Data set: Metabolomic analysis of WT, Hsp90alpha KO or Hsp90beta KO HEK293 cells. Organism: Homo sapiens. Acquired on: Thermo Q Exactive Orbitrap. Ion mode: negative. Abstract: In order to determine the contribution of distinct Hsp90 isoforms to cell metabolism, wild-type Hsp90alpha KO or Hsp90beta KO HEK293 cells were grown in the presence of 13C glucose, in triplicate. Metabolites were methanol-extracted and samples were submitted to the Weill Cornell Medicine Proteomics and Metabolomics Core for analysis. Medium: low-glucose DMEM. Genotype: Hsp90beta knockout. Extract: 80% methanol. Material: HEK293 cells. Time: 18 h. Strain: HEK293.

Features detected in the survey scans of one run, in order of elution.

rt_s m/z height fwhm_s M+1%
237 129.052 2.7e4 8 -
239 165.056 3.1e4 54 -
240 128.040 3.2e4 34 -
243 119.031 3.6e4 49 -
243 128.031 3.2e4 41 -
248 244.155 3.3e4 35 -
249 304.177 4.7e4 35 -
249 200.166 4.4e4 36 -
249 128.031 3.7e4 32 -
249 112.988 2.5e4 48 -
250 197.043 2.9e4 21 -
252 166.051 1.9e5 21 -
252 155.035 2.7e4 7 -
252 260.187 2.6e4 35 -
253 353.049 4.4e4 25 -
254 172.098 5.9e4 52 -
256 101.061 2.6e5 52 -
256 171.012 2.8e4 23 -
258 281.108 5.2e4 40 -
260 138.056 7.6e4 40 -
260 168.979 2.7e4 12 -
266 281.089 5.2e4 23 -
266 119.030 3.3e4 24 -
266 211.061 2.7e4 21 -
269 119.039 3.7e4 35 -
272 146.966 2.4e5 196 -
272 192.067 6.4e4 37 -
276 119.031 3.1e4 31 -
277 128.030 3.0e4 166 -
279 220.065 4.3e4 23 -
281 128.040 2.7e4 94 -
284 241.119 4.0e4 31 -
285 128.032 2.7e4 105 -
287 173.002 9.6e4 23 -
288 169.992 6.3e4 21 -
289 129.012 5.3e4 21 -
289 126.002 3.6e4 24 -
291 158.119 4.9e4 31 -
292 186.150 4.3e4 28 -
293 290.161 4.7e4 25 -
293 134.074 2.5e4 24 -
294 87.045 1.8e5 33 -
294 188.093 8.8e4 25 -
294 230.140 3.4e4 24 -
294 246.171 2.6e4 19 -
296 272.057 4.6e4 23 -
297 248.013 1.1e5 21 -
297 250.010 3.6e4 20 -
297 119.031 3.3e4 35 -
298 176.039 1.2e5 23 -
298 212.036 3.7e4 20 -
298 249.063 3.4e4 29 -
300 275.032 4.4e4 21 -
301 178.051 1.2e5 24 -
309 150.948 4.0e4 225 -
309 119.030 3.2e4 25 -
310 227.140 4.0e4 45 -
313 204.000 2.8e4 61 -
313 242.080 2.6e4 115 -
314 222.937 7.0e4 213 -
314 135.051 3.2e4 25 -
317 328.984 2.5e4 26 -
320 101.981 2.8e4 228 -
321 257.078 2.3e5 17 10
321 293.055 4.5e4 16 -
322 339.081 2.6e4 12 -
324 238.968 2.9e4 47 -
326 224.934 2.6e4 196 -
329 305.055 4.8e4 22 -
329 329.099 3.4e4 19 -
330 117.056 2.9e5 29 7
333 119.031 3.9e4 40 -
337 265.094 1.5e5 18 18
339 147.066 7.3e4 18 -
339 130.988 4.9e4 23 -
339 360.128 3.3e4 19 -
340 158.119 3.1e5 19 8
340 334.104 7.4e4 23 -
340 313.022 2.7e4 22 -
342 155.033 1.9e5 20 -
342 216.124 1.9e5 18 -
342 202.109 1.7e5 19 13
342 232.155 1.4e5 18 -
342 336.083 3.5e4 20 -
342 298.127 3.2e4 23 -
342 310.060 3.1e4 23 -
342 178.064 2.8e4 9 -
343 276.145 2.5e5 19 15
343 172.134 2.5e5 18 10
343 134.074 7.5e4 19 -
343 418.157 3.9e4 18 -
343 231.019 3.5e4 18 -
343 279.039 2.6e4 15 -
344 358.148 1.7e5 22 17
344 344.132 3.1e4 18 -
344 284.111 2.8e4 19 -
346 142.996 4.3e4 52 -
346 252.101 3.9e4 19 -
347 180.034 7.4e4 14 -
347 144.103 7.2e4 24 -
348 243.062 4.0e4 15 -
349 135.012 7.5e4 17 -
353 151.061 1.6e5 25 -
353 308.074 1.3e5 15 -
353 409.084 4.6e4 17 -
353 181.072 2.6e4 21 -
353 183.066 2.5e4 152 -
354 195.087 1.8e5 17 -
354 291.083 5.6e4 17 -
356 155.002 1.9e5 171 -
356 385.040 2.8e4 18 -
357 327.081 9.9e4 15 -
360 178.978 6.3e4 187 -
361 227.087 1.0e5 16 -
362 167.066 4.0e4 17 -
364 258.984 8.1e4 39 -
364 119.039 3.6e4 103 -
364 217.119 3.3e4 18 -
364 304.940 2.8e4 33 -
365 345.015 2.7e4 34 -
365 180.926 2.7e4 39 -
366 209.004 2.9e4 91 -
367 198.976 3.9e4 114 -
367 422.991 3.0e4 30 -
367 271.105 2.7e4 157 -
369 116.973 3.4e5 272 -
369 176.981 1.4e5 126 13
369 342.984 2.8e4 33 -
370 285.026 4.6e4 29 -
371 118.970 1.1e5 215 -
371 204.971 8.3e4 48 -
371 256.996 7.9e4 41 -
373 192.958 1.6e5 215 -
373 187.010 1.3e5 106 -
373 246.981 1.1e5 51 -
373 274.962 8.7e4 39 -
373 356.965 5.7e4 33 -
373 447.035 5.2e4 26 -
373 260.981 4.2e4 35 -
373 176.072 4.1e4 21 -
373 269.013 4.1e4 48 -
373 328.984 3.4e4 29 -
373 300.010 2.6e4 41 -
374 202.987 1.2e5 107 -
374 468.199 6.2e4 18 -
374 119.030 3.9e4 23 -
374 463.012 3.3e4 25 -
374 276.959 3.1e4 36 -
374 141.011 3.0e4 135 -
375 127.001 3.2e5 272 -
375 143.991 1.2e5 40 -
375 340.987 6.2e4 34 -
375 359.015 6.1e4 33 -
375 284.991 4.3e4 53 -
375 236.992 4.2e4 100 -
375 441.018 3.8e4 25 -
375 286.974 3.3e4 33 -
375 320.971 2.6e4 30 -
377 299.006 2.6e5 36 -
377 181.009 2.4e5 151 -
377 99.006 2.1e5 177 -
377 381.009 1.0e5 31 14
377 338.999 4.9e4 33 -
377 280.978 3.3e4 49 -
378 365.032 1.2e5 35 -
378 132.982 8.2e4 48 -
378 204.000 3.3e4 41 -
378 226.083 2.6e4 18 -
378 238.968 2.6e4 38 -
379 146.966 1.8e5 41 -
379 116.929 1.6e5 35 -
379 234.976 3.6e4 78 -
381 134.895 5.9e4 29 -
381 374.992 3.4e4 27 -
382 274.037 3.0e4 13 -
382 244.026 2.6e4 12 -
383 462.022 3.2e4 15 -
383 139.017 2.9e4 13 -
385 164.063 1.0e5 13 -
385 164.030 6.9e4 14 -
385 259.113 6.0e4 15 -
385 187.109 5.4e4 12 -
385 277.047 3.9e4 14 -
386 179.035 9.6e4 40 -
386 253.093 7.2e4 17 -
386 163.027 4.1e4 15 -
386 164.019 3.2e4 6 -
386 161.056 2.8e4 8 -
387 224.027 7.2e4 14 -
387 117.066 5.5e4 14 -
387 446.045 3.6e4 14 -
387 240.495 3.2e4 9 -
387 272.125 3.0e4 9 -
387 165.056 2.8e4 46 -
387 387.097 2.6e4 6 -
388 286.067 9.7e4 15 -
388 470.089 6.6e4 16 37
388 282.039 6.1e4 16 -
388 380.019 5.3e4 14 -
388 304.033 4.7e4 14 -
388 433.136 4.1e4 11 -
388 591.127 3.2e4 9 -
388 464.072 2.6e4 14 -
390 322.061 3.0e5 15 18
390 204.064 2.3e5 13 -
390 351.133 1.7e5 11 21
390 328.078 1.7e5 15 16
390 388.086 1.6e5 16 23
390 248.054 1.1e5 27 -
390 411.141 1.1e5 10 35
390 509.122 6.8e4 10 -
390 262.049 6.0e4 14 -
390 298.016 5.7e4 15 -
390 493.144 5.4e4 11 -
390 486.067 5.0e4 18 -
390 368.070 4.3e4 13 -
390 128.045 3.2e4 295 -
390 227.080 3.2e4 10 -
391 306.083 3.4e5 15 21
391 222.030 2.2e5 16 11
391 232.059 8.5e4 14 -
391 280.050 6.7e4 14 -
391 427.118 6.4e4 10 -
391 284.030 4.8e4 55 -
391 352.039 3.8e4 11 -
391 575.149 2.9e4 10 -
391 260.059 2.7e4 9 -
392 131.091 2.6e5 5 -
392 404.064 1.4e5 16 21
392 164.077 1.2e5 17 -
392 249.049 1.0e5 16 -
392 165.069 9.9e4 14 -
392 364.042 5.2e4 16 -
392 164.083 4.2e4 13 -
392 164.056 3.0e4 7 -
392 362.053 2.9e4 13 -
392 200.048 2.6e4 10 -
393 252.088 4.5e4 14 -
393 410.081 3.9e4 14 -
394 213.346 3.0e4 5 -
396 201.088 1.9e5 14 -
397 393.134 2.9e4 11 -
397 229.020 2.6e4 15 -
398 130.051 1.5e5 5 -
398 169.012 9.1e4 15 -
398 377.157 4.7e4 16 -
398 105.664 4.3e4 12 -
398 434.214 3.4e4 10 -
399 130.082 2.6e5 6 -
399 317.148 8.6e4 15 -
399 172.022 4.4e4 16 -
399 244.998 4.1e4 12 -
399 239.140 3.1e4 25 -
399 174.077 2.7e4 10 -
401 289.080 4.2e4 42 -
401 274.061 3.1e4 9 -
401 193.096 3.0e4 15 -
402 170.080 1.5e5 16 -
402 202.109 7.9e4 16 -
402 198.074 7.7e4 18 -
402 344.133 6.8e4 13 -
402 110.976 6.7e4 12 -
402 190.043 6.4e4 13 -
402 441.153 6.0e4 11 -
402 365.167 5.1e4 9 -
402 334.086 3.1e4 7 -
402 163.051 2.9e4 33 -
402 134.074 2.9e4 9 -
402 250.052 2.7e4 15 -
403 283.164 1.9e5 11 -
403 158.119 1.4e5 16 -
403 343.172 1.3e5 11 20
403 160.061 1.3e5 15 -
403 359.150 6.5e4 12 -
403 262.129 5.9e4 13 -
403 176.039 5.5e4 31 -
403 425.176 4.5e4 7 -
403 188.093 3.3e4 9 -
403 218.140 3.2e4 17 -
404 188.046 1.9e5 13 -
404 213.094 8.6e4 16 -
404 228.064 6.7e4 12 -
404 226.075 4.1e4 13 -
404 125.045 3.0e4 25 -
404 270.049 2.8e4 7 -
406 202.072 5.1e4 27 -
406 296.018 3.2e4 10 -
406 119.032 2.8e4 27 -
406 225.098 2.8e4 9 -
407 214.016 1.4e5 11 -
407 214.070 5.6e4 13 -
407 130.076 5.4e4 11 -
407 211.061 3.6e4 170 -
407 130.100 3.4e4 7 -
407 130.070 3.3e4 16 -
407 285.089 2.9e4 6 -
407 142.754 2.8e4 13 -
407 356.099 2.7e4 6 -
407 162.982 2.7e4 25 -
408 189.034 1.3e5 13 -
408 183.044 8.1e4 11 -
408 247.166 6.1e4 11 -
408 201.053 4.0e4 10 -
408 153.994 3.9e4 7 -
409 184.098 1.1e5 11 -
409 180.034 5.8e4 10 -
409 290.002 4.8e4 11 -
409 142.996 3.1e4 30 -
410 155.002 2.1e5 26 -
410 189.971 3.8e4 12 -
410 222.937 3.5e4 7 -
410 154.928 2.9e4 9 -
410 128.019 2.7e4 16 -
412 219.087 3.9e4 21 -
412 190.051 3.6e4 23 -
412 202.029 3.6e4 6 -
412 274.024 3.3e4 11 -
412 97.029 2.6e4 11 -
413 215.092 2.6e4 10 -
414 133.050 8.0e4 14 -
414 130.061 4.6e4 30 -
414 203.030 3.3e4 105 -
414 272.091 2.8e4 17 -
415 269.055 4.8e4 10 -
415 207.077 4.7e4 18 -
415 285.026 3.5e4 12 -
415 338.998 2.9e4 9 -
417 218.112 8.7e4 16 -
417 240.085 7.3e4 12 -
417 458.096 6.2e4 15 -
417 338.062 5.2e4 12 -
417 541.199 4.5e4 9 -
417 286.091 4.3e4 15 -
417 352.048 4.1e4 12 -
417 627.246 4.0e4 6 -
417 155.035 3.5e4 15 -
417 434.051 2.6e4 9 -
418 382.109 2.5e5 16 16
418 278.059 1.4e5 15 -
418 218.114 1.3e5 16 -
418 316.080 1.3e5 12 -
418 267.073 9.3e4 16 -
418 322.088 6.6e4 17 -
418 453.170 3.1e4 15 -
418 218.018 2.6e4 7 -
418 278.770 2.6e4 5 -
418 200.174 2.5e4 7 -
419 459.196 3.2e5 10 19
419 129.019 2.0e5 254 -
419 376.092 1.4e5 16 21
419 382.097 8.4e4 15 -
419 316.071 5.5e4 13 -
419 360.115 4.7e4 12 -
419 517.155 4.3e4 9 -
419 80.975 4.3e4 10 -
419 183.103 3.3e4 48 -
419 298.044 2.9e4 15 -
420 144.030 2.5e5 15 -
420 303.081 1.5e5 13 -
420 146.082 1.3e5 16 -
420 358.065 8.3e4 18 -
420 219.101 8.2e4 15 -
420 464.112 4.2e4 15 -
420 452.171 4.2e4 13 -
420 363.141 4.0e4 7 -
420 404.091 3.6e4 12 -
420 360.062 3.0e4 11 -
420 163.072 2.8e4 7 -
422 318.028 4.9e4 13 -
422 431.189 4.3e4 11 -
422 277.065 4.2e4 15 -
422 130.073 3.1e4 14 -
422 252.065 2.9e4 9 -
422 398.073 2.8e4 10 -
423 371.180 1.0e5 12 -
423 86.308 7.6e4 17 -
423 119.039 4.9e4 154 -
423 447.166 3.2e4 10 -
423 258.083 3.0e4 12 -
423 206.057 2.9e4 55 -
424 252.083 6.4e4 16 -
424 264.032 5.1e4 15 -
424 141.067 2.9e4 49 -
424 440.068 2.7e4 12 -
424 428.038 2.6e4 14 -
425 288.077 3.4e5 19 -
425 283.164 2.0e5 12 12
425 354.102 1.9e5 40 22
425 294.094 1.5e5 16 -
425 343.172 1.3e5 12 -
425 132.057 9.6e4 6 -
425 359.150 7.0e4 12 -
425 441.153 5.7e4 11 -
425 202.029 3.4e4 10 -
425 328.069 3.1e4 20 -
425 529.169 2.7e4 11 -
426 130.083 3.3e5 12 -
426 346.035 5.3e4 16 -
426 425.175 4.5e4 10 -
426 334.086 2.6e4 7 -
